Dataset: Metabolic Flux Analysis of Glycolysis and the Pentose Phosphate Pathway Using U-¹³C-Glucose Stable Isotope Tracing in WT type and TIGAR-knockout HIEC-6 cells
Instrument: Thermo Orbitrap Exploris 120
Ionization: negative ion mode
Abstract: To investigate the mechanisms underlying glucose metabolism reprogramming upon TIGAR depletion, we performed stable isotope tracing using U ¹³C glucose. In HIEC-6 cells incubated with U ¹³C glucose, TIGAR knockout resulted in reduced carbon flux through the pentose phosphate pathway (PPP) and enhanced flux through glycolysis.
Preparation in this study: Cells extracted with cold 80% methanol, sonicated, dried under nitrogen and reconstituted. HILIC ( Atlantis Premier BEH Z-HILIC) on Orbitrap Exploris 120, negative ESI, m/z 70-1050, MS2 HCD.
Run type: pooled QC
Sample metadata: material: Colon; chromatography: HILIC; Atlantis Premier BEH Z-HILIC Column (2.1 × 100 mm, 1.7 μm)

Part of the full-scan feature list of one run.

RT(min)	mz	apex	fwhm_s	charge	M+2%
2.61	146.8634	3.2e5	6	-	-
2.61	304.9789	1.8e5	7	1	-
2.61	195.8552	1.2e5	11	-	-
2.62	192.8563	2.5e5	6	-	-
2.62	119.9470	1.9e5	4	-	-
2.63	211.9291	3.0e5	8	-	-
2.63	210.9313	1.5e5	7	1	56
2.64	116.9725	1.8e5	4	-	-
2.64	143.9914	1.6e5	6	-	-
2.64	187.8847	1.3e5	5	-	-
2.64	229.9298	1.3e5	9	-	-
2.64	317.9765	1.2e5	9	-	-
2.64	172.8302	6.6e5	12	-	-
2.65	170.8332	1.1e6	12	-	-
2.65	282.0844	5.1e5	3	1	-
2.66	85.0043	3.0e5	2	-	-
2.66	174.8287	2.8e5	12	-	-
2.67	114.9493	1.9e5	41	-	-
2.68	89.0244	2.9e5	31	-	-
2.68	151.0612	5.3e5	4	-	-
2.68	306.0330	3.1e5	5	-	-
2.68	330.9527	2.1e5	4	-	-
2.68	290.0554	1.5e5	5	-	-
2.69	100.9336	1.0e6	3	-	-
2.69	233.0213	9.2e5	4	1	4
2.69	263.9845	6.7e5	5	-	-
2.69	413.0355	6.6e5	4	-	-
2.69	417.0081	6.6e5	2	1	8
2.69	115.9207	5.8e5	4	-	-
2.69	283.9075	5.5e5	3	1	69
2.69	281.9107	5.0e5	3	-	-
2.69	240.9379	4.9e5	5	-	-
2.69	388.9911	4.9e5	4	-	-
2.69	174.0771	4.8e5	3	1	-
2.69	215.0231	4.7e5	3	-	-
2.69	502.0655	4.6e5	2	-	-
2.69	324.0057	4.5e5	6	-	-
2.69	100.0404	4.5e5	4	-	-
2.69	264.9821	3.6e5	6	-	-
2.69	335.0503	3.1e5	3	1	16
2.69	195.9058	2.8e5	11	1	-
2.69	585.0670	2.8e5	3	1	23
2.69	496.0367	2.4e5	5	1	14
2.69	416.0100	2.1e5	3	-	-
2.69	584.0685	2.0e5	3	-	-
2.69	373.9577	1.9e5	4	-	-
2.69	242.9348	1.9e5	5	-	-
2.69	298.1296	1.7e5	7	-	-
2.69	287.9027	1.6e5	4	-	-
2.69	393.9816	1.4e5	2	-	-
2.69	769.0543	1.2e5	3	1	-
2.70	503.0635	1.1e6	3	1	18
2.70	230.0468	8.3e5	6	1	-
2.70	280.9084	6.1e5	4	-	-
2.70	120.0315	4.2e5	8	-	-
2.70	353.0143	3.7e5	4	1	57
2.70	206.0024	3.5e5	5	-	-
2.70	304.0130	3.4e5	4	1	-
2.70	395.0630	1.9e5	3	-	-
2.70	258.9486	1.5e5	5	-	-
2.70	207.9992	1.2e5	5	-	-
2.71	265.9798	2.5e5	6	-	-
2.71	316.8901	1.6e5	7	1	-
2.71	495.0386	1.4e5	5	-	-
2.71	325.0034	9.4e5	6	-	-
2.71	300.9590	3.7e5	7	-	-
2.71	282.9930	2.1e5	6	-	-
2.71	238.9127	1.9e5	11	-	-
2.71	236.9530	1.5e5	12	-	-
2.72	326.0014	1.7e5	6	-	-
2.72	114.9340	1.5e5	16	-	-
2.73	302.9559	1.5e5	6	-	-
2.75	88.0403	7.3e5	2	-	-
2.75	182.0129	2.4e5	5	-	-
2.76	260.0574	1.7e5	4	-	-
2.77	92.0342	4.9e5	2	-	-
2.77	293.9952	2.2e5	4	-	-
2.77	322.0771	2.1e5	4	-	-
2.77	294.9928	1.8e5	5	-	-
2.77	300.1064	1.7e5	3	-	-
2.77	295.9906	1.4e5	4	-	-
2.77	353.9669	1.2e5	2	-	-
2.78	80.9168	6.8e5	2	-	-
2.78	78.9188	6.1e5	2	-	-
2.78	115.0207	5.9e5	1	-	-
2.78	310.9976	2.5e5	3	-	-
2.78	281.0990	2.0e5	3	-	-
2.78	276.0619	1.4e5	3	-	-
2.78	316.0341	1.3e5	3	-	-
2.78	112.0153	1.2e5	2	-	-
2.78	93.0206	9.9e5	2	-	-
2.78	316.1208	9.6e5	2	1	-
2.78	146.0822	5.0e5	3	-	-
2.78	84.9907	4.9e5	2	-	-
2.78	173.9626	4.3e5	5	-	-
2.78	330.1170	3.8e5	3	-	-
2.78	160.0376	3.7e5	2	-	-
2.78	145.0268	3.5e5	2	-	-
2.78	135.0425	3.3e5	3	-	-
2.78	96.0203	2.9e5	2	-	-
2.78	146.0346	2.7e5	2	-	-
2.78	161.0217	2.6e5	2	-	-
2.78	303.0810	2.6e5	3	-	-
2.78	80.0016	2.6e5	3	-	-
2.78	315.1245	2.5e5	2	-	-
2.78	274.0230	2.3e5	3	-	-
2.78	226.0892	2.2e5	3	-	-
2.78	133.0268	2.2e5	3	-	-
2.78	121.0155	2.2e5	1	-	-
2.78	100.9543	2.2e5	11	-	-
2.78	118.0159	2.2e5	3	-	-
2.78	275.0206	2.0e5	4	-	-
2.78	99.9257	2.0e5	11	-	-
2.78	346.9746	1.8e5	3	-	-
2.78	250.9760	1.5e5	3	-	-
2.78	183.9156	1.3e5	8	-	-
2.78	300.0273	1.2e5	3	-	-
2.78	365.0525	1.2e5	2	-	-
2.79	71.0138	5.5e5	2	-	-
2.79	233.9579	3.7e5	5	-	-
2.79	214.9459	3.0e5	5	-	-
2.79	347.9869	2.8e5	5	-	-
2.79	112.0516	1.8e5	23	-	-
2.79	307.0348	1.6e5	4	-	-
2.79	368.9713	1.4e5	3	-	-
2.80	78.9188	1.1e6	2	-	-
2.80	190.0520	1.0e6	4	-	-
2.80	115.0207	9.7e5	3	-	-
2.80	178.8440	7.2e5	3	-	-
2.80	221.0122	6.3e5	4	-	-
2.80	130.0509	5.0e5	5	-	-
2.80	201.0709	4.7e5	5	-	-
2.80	270.9754	4.0e5	4	-	-
2.80	277.0241	2.5e5	5	-	-
2.80	189.0554	2.1e5	5	-	-
2.80	203.0740	1.7e5	4	-	-
2.80	302.6824	1.6e5	2	-	-
2.80	192.9980	1.5e5	5	-	-
2.80	217.0118	1.2e5	5	-	-
2.80	225.9574	1.2e5	4	-	-
2.80	220.7760	1.2e5	4	-	-
2.81	180.8421	9.1e5	3	-	-
2.81	243.9680	8.5e5	5	1	-
2.81	216.7805	8.0e5	4	-	-
2.81	87.0088	6.6e5	5	-	-
2.81	260.7304	5.6e5	3	-	-
2.81	258.7328	5.5e5	2	-	-
2.81	207.7896	5.3e5	2	-	-
2.81	209.7873	5.1e5	3	-	-
2.81	212.7857	4.0e5	4	-	-
2.81	262.7280	3.9e5	2	-	-
2.81	155.9520	3.5e5	5	-	-
2.81	181.9187	3.2e5	10	-	-
2.81	236.8063	3.1e5	3	-	-
2.81	234.8087	3.0e5	3	-	-
2.81	253.7370	2.8e5	2	-	-
2.81	174.9547	2.7e5	5	-	-
2.81	163.8964	2.6e5	2	-	-
2.81	346.9891	2.5e5	3	-	-
2.81	114.0244	2.5e5	4	-	-
2.81	211.7847	2.4e5	3	-	-
2.81	304.6799	2.4e5	2	-	-
2.81	256.7351	2.1e5	3	-	-
2.81	190.0720	1.9e5	3	-	-
2.81	264.7261	1.9e5	2	-	-
2.81	165.8943	1.7e5	3	-	-
2.81	146.9830	1.7e5	10	-	-
2.81	190.8135	1.6e5	3	-	-
2.81	208.9375	1.4e5	5	-	-
2.81	188.8158	1.4e5	3	-	-
2.81	326.0054	1.4e5	4	-	-
2.81	255.7348	1.3e5	2	-	-
2.81	472.9545	1.2e5	3	-	-
2.81	214.7831	7.7e5	4	-	-
2.81	218.7782	3.4e5	4	-	-
2.81	247.0136	2.5e5	10	-	-
2.81	381.9248	2.2e5	13	-	-
2.81	232.9601	1.5e5	5	-	-
2.82	180.9207	2.3e5	8	-	-
2.82	171.0149	1.5e5	8	-	-
2.82	102.9497	1.2e5	9	-	-
2.82	441.9451	1.2e5	5	-	-
2.83	174.0019	3.4e5	10	-	-
2.83	145.9420	2.1e5	10	-	-
2.83	382.9225	1.8e5	14	-	-
2.83	352.9119	1.5e5	8	-	-
2.83	160.9754	1.3e5	8	-	-
2.84	171.0274	2.7e5	11	-	-
2.84	119.9470	2.3e5	12	-	-
2.84	351.9144	1.9e5	8	-	-
2.84	383.9205	1.2e5	10	-	-
2.84	205.9630	8.0e5	13	1	-
2.84	171.9469	7.4e5	11	-	-
2.85	204.9652	5.5e5	12	-	-
2.85	206.9607	2.3e5	11	-	-
2.86	277.0735	5.0e5	7	-	-
2.87	145.0268	2.7e5	3	-	-
2.87	160.0377	2.6e5	3	-	-
2.87	80.0016	1.7e5	3	-	-
2.87	146.0346	1.7e5	2	-	-
2.87	144.0315	1.7e5	3	-	-
2.87	133.0268	1.6e5	3	-	-
2.87	317.9765	1.4e5	16	-	-
2.87	121.0156	1.2e5	3	-	-
2.87	119.0237	1.2e5	3	-	-
2.87	117.0207	1.2e5	3	-	-
2.87	276.0773	1.4e5	6	-	-
2.88	84.9906	2.5e5	3	-	-
2.88	304.9784	1.9e5	10	1	-
2.88	161.0217	1.8e5	3	-	-
2.88	118.0159	1.4e5	3	-	-
2.89	73.0295	3.9e5	4	-	-
2.89	103.0401	3.0e5	3	-	-
2.90	367.1050	2.5e5	4	1	-
2.90	380.9269	1.2e5	13	-	-
2.90	179.0560	4.0e5	6	-	-
2.90	197.8521	1.2e5	11	-	-
2.91	215.0328	4.6e5	6	1	35
2.91	278.9813	2.3e5	6	-	-
2.95	174.8287	2.9e5	14	-	-
2.95	92.9279	1.2e5	13	-	-
2.96	116.9725	2.3e5	8	-	-
2.96	143.9914	1.7e5	7	-	-
2.97	411.9354	1.3e5	8	-	-
2.97	210.9313	1.2e5	6	-	-
2.98	145.0268	2.3e5	2	-	-
2.98	161.0217	1.8e5	2	-	-
2.98	119.0237	1.2e5	2	-	-
3.00	267.0655	1.4e5	4	-	-
3.01	262.0231	1.9e5	5	-	-
3.01	93.0206	7.8e5	2	-	-
3.01	251.0209	3.8e5	6	1	-
3.01	263.0207	3.4e5	4	-	-
3.01	145.0268	3.3e5	2	-	-
3.01	84.9906	2.9e5	2	-	-
3.01	161.0216	2.2e5	2	-	-
3.01	160.0377	2.1e5	2	-	-
3.01	96.0203	2.0e5	2	-	-
3.01	226.9765	1.8e5	6	-	-
3.01	80.0016	1.8e5	2	-	-
3.01	117.0207	1.7e5	2	-	-
3.01	133.0268	1.6e5	2	-	-
3.01	144.0315	1.6e5	2	-	-
3.01	146.0346	1.6e5	2	-	-
3.01	118.0159	1.5e5	2	-	-
3.01	298.9804	1.4e5	4	-	-
3.01	119.0237	1.2e5	2	-	-
3.02	271.9615	7.8e5	4	-	-
3.02	328.0417	3.9e5	4	-	-
3.02	85.0043	3.8e5	32	-	-
3.02	274.0609	3.6e5	5	1	-
3.02	234.0078	2.2e5	6	-	-
3.02	380.0997	1.9e5	3	-	-
3.02	201.0492	1.7e5	6	-	-
3.02	431.0945	1.3e5	6	-	-
3.03	117.0750	1.0e6	5	1	-
3.03	289.0703	6.3e5	4	1	38
3.03	349.0914	6.1e5	5	-	-
3.03	325.0471	3.4e5	5	-	-
3.03	407.1471	3.3e5	3	1	-
3.03	139.9845	3.2e5	3	-	-
3.03	432.0924	2.9e5	4	1	-
3.03	251.0707	2.7e5	2	-	-
3.03	160.0615	2.5e5	3	-	-
3.03	273.9585	2.4e5	5	-	-
3.03	353.0636	2.1e5	3	-	-
3.03	327.0427	1.8e5	5	-	-
3.03	308.0787	1.6e5	4	-	-
3.03	249.9387	1.4e5	4	-	-
3.03	514.0958	1.3e5	4	1	-
3.03	74.0247	1.2e5	5	-	-
3.04	208.9659	6.7e5	6	1	32
3.04	268.9870	5.6e5	6	1	31
3.04	198.0747	5.6e5	6	1	-
3.04	100.9336	4.7e5	6	-	-
3.04	292.0337	3.7e5	7	-	-
3.04	255.1325	3.5e5	4	1	14
3.04	115.9207	3.2e5	6	-	-
3.04	248.9366	2.6e5	5	-	-
3.04	265.1479	2.2e5	6	-	-
3.04	258.0833	1.6e5	5	1	-
3.04	251.9354	1.5e5	4	-	-
3.04	188.0226	1.4e5	6	-	-
3.04	207.9681	1.3e5	6	-	-
3.04	294.0284	1.2e5	6	-	-
3.04	529.0713	1.2e5	4	1	32
3.04	233.0102	5.9e5	6	1	-
3.04	232.0125	5.7e5	6	1	5
3.05	298.1296	2.0e5	7	1	-
3.07	160.0377	2.3e5	2	-	-
3.07	161.0216	2.2e5	2	-	-
3.07	135.0424	2.0e5	2	-	-
3.07	118.0159	1.7e5	2	-	-
3.07	119.0237	1.6e5	2	-	-
3.07	133.0268	1.6e5	2	-	-
3.07	121.0156	1.4e5	3	-	-
3.07	144.0315	1.4e5	2	-	-
3.07	250.9758	1.3e5	2	-	-
3.07	80.0016	1.2e5	2	-	-
3.07	160.9354	4.5e5	29	-	-
3.07	170.9968	3.9e5	2	-	-
3.11	163.8403	7.4e5	14	-	-
3.11	165.8373	7.4e5	7	-	-
3.11	216.8537	4.1e5	4	-	-
3.11	167.8343	2.4e5	8	-	-
3.11	136.8917	8.6e5	7	-	-
3.11	135.8948	3.0e5	8	-	-
3.11	304.9789	1.6e5	19	-	-
3.11	137.8919	1.2e5	7	-	-
3.12	141.9238	1.2e5	6	-	-
3.13	161.9136	4.6e5	2	-	-
3.13	187.8847	3.0e5	4	-	-
3.13	154.9473	2.7e5	5	-	-
3.13	116.9725	2.6e5	6	-	-
3.13	119.9470	2.0e5	5	-	-
3.13	189.8818	1.8e5	4	-	-
3.13	172.9578	1.8e5	12	-	-
3.13	92.9280	1.5e5	5	-	-
3.13	118.9269	1.5e5	4	-	-
3.13	210.9313	1.4e5	5	1	58
3.13	146.0458	1.2e5	2	-	-
3.14	211.9291	4.1e5	7	-	-
3.14	213.9263	1.5e5	6	-	-
3.15	174.8287	1.7e5	7	-	-
3.15	317.9766	1.4e5	11	-	-
3.16	170.8332	6.3e5	7	-	-
3.16	168.8362	4.2e5	7	-	-
3.17	199.0724	9.8e5	3	1	-
3.17	298.9973	1.3e5	2	-	-
3.18	217.9605	1.2e5	19	-	-
3.19	266.9713	5.5e5	6	1	27
3.20	93.0206	7.6e5	2	-	-
3.20	249.0052	2.7e5	5	-	-
3.20	84.9906	2.7e5	2	-	-
3.20	145.0268	2.6e5	2	-	-
3.20	285.0389	2.6e5	3	-	-
3.20	161.0217	2.1e5	2	-	-
3.20	135.0424	2.1e5	2	-	-
3.20	96.0203	2.1e5	2	-	-
3.20	160.0377	2.0e5	2	-	-
3.20	251.9176	1.9e5	4	-	-
3.20	133.0268	1.8e5	2	-	-
3.20	118.0159	1.6e5	2	-	-
3.20	80.0016	1.3e5	2	-	-
3.20	256.0676	1.3e5	5	-	-
3.20	119.0237	1.3e5	2	-	-
3.20	292.0127	1.2e5	5	-	-
3.20	250.9758	1.2e5	2	-	-
3.21	291.0157	9.4e5	5	1	-
3.21	269.9459	8.5e5	4	1	31
3.21	324.0104	5.7e5	2	-	-
3.21	206.9502	4.9e5	5	-	-
3.21	246.9209	3.7e5	5	-	-
3.21	290.0180	3.4e5	6	-	-
3.21	349.0324	3.3e5	2	-	-
3.21	345.0596	3.0e5	4	-	-
3.21	249.9198	3.0e5	4	-	-
3.21	196.0590	2.8e5	5	1	-
3.21	229.9968	2.8e5	6	1	50
3.21	272.0452	2.6e5	5	-	-
3.21	247.9230	2.4e5	5	-	-
3.21	428.0610	2.2e5	4	1	-
3.21	323.0130	1.8e5	3	-	-
3.21	523.0830	1.6e5	3	1	-
3.21	208.9472	1.5e5	5	-	-
3.21	224.9608	1.4e5	4	-	-
3.22	321.0158	2.9e5	4	-	-
3.22	230.9945	2.8e5	5	-	-
3.22	119.0349	1.9e5	3	-	-
3.23	191.9838	5.9e5	33	-	-
3.23	190.9859	2.5e5	32	-	-
3.23	175.9624	1.2e5	30	-	-
3.24	201.0254	6.1e5	15	-	-
3.24	172.8302	4.2e5	7	-	-
3.25	159.9391	3.1e5	32	-	-
3.25	412.0685	1.5e5	2	-	-
3.25	189.0404	3.5e5	3	-	-
3.25	388.0239	2.1e5	3	-	-
3.26	307.1122	8.2e5	7	1	6
3.26	119.0502	8.0e5	2	1	-
3.26	229.1346	4.5e5	6	1	-
3.26	335.9566	3.5e5	5	-	-
3.26	239.0595	3.5e5	3	-	-
3.26	313.9336	2.7e5	5	-	-
3.26	272.9608	1.5e5	5	-	-
3.26	273.1246	1.4e5	4	-	-
3.26	588.0951	1.3e5	2	-	-
3.26	533.1216	1.2e5	3	-	-
3.27	206.0492	7.3e5	3	1	-
3.27	589.0935	5.0e5	3	1	-
3.27	297.0043	2.6e5	5	-	-
3.27	338.0558	2.1e5	5	1	-
3.27	291.0267	1.3e5	2	-	-
3.27	83.0250	1.2e5	35	-	-
3.28	249.9812	9.6e5	2	1	-
3.28	478.0790	8.8e5	4	1	-
3.28	238.0252	7.9e5	4	1	35
3.28	598.1339	7.7e5	3	-	-
3.28	203.0869	7.7e5	4	-	-
3.28	621.1144	6.4e5	3	1	17
